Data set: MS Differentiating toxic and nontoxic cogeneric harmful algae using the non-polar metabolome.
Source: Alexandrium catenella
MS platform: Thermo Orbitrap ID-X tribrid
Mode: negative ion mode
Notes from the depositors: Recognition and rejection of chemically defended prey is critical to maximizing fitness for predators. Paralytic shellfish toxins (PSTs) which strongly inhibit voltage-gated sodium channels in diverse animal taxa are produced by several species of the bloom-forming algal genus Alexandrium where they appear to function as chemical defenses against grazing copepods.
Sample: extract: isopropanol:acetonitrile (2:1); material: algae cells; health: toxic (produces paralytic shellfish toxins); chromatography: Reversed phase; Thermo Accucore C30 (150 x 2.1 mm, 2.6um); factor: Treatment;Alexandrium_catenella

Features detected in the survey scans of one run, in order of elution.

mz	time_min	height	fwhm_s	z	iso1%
1001.677	2.81	1.3e5	4	-	-
772.558	2.81	1.2e5	3	-	-
1691.988	2.81	1.1e5	3	-	-
698.521	2.81	1.0e5	2	-	-
666.495	2.82	3.0e5	3	-	-
667.498	2.82	2.1e5	2	-	-
923.448	2.82	2.0e5	5	1	64
683.474	2.82	1.6e5	6	-	-
1069.536	2.82	1.5e5	6	1	91
861.593	2.82	3.5e5	7	-	-
915.600	2.82	2.2e5	2	-	-
913.584	2.82	1.2e5	3	-	-
801.480	2.83	5.1e5	3	-	-
904.580	2.83	2.2e5	2	-	-
383.353	2.83	1.7e5	3	-	-
645.422	2.83	1.6e5	2	-	-
1694.002	2.83	1.3e5	3	-	-
1269.768	2.83	1.2e5	3	1	78
1161.589	2.84	2.9e5	4	1	64
744.527	2.84	2.2e5	3	-	-
1821.116	2.84	2.1e5	2	-	-
634.472	2.84	1.9e5	4	-	-
757.489	2.84	8.4e4	3	-	-
957.544	2.85	3.2e5	5	-	-
910.663	2.85	1.7e5	6	1	71
1020.554	2.85	1.1e5	6	-	-
958.547	2.86	3.4e5	4	1	31
586.384	2.86	2.5e5	4	-	-
1012.671	2.86	1.1e5	3	-	-
1117.542	2.87	4.4e5	7	1	59
173.436	2.87	3.5e5	6	-	-
861.483	2.87	3.0e5	4	1	67
690.371	2.87	2.1e5	6	-	-
767.474	2.87	1.9e5	3	1	63
723.436	2.87	1.5e5	6	-	-
724.439	2.87	1.3e5	4	-	-
505.333	2.87	1.2e5	6	-	-
1665.961	2.87	1.1e5	4	-	-
762.516	2.88	3.8e5	4	1	61
1726.042	2.88	2.4e5	4	-	-
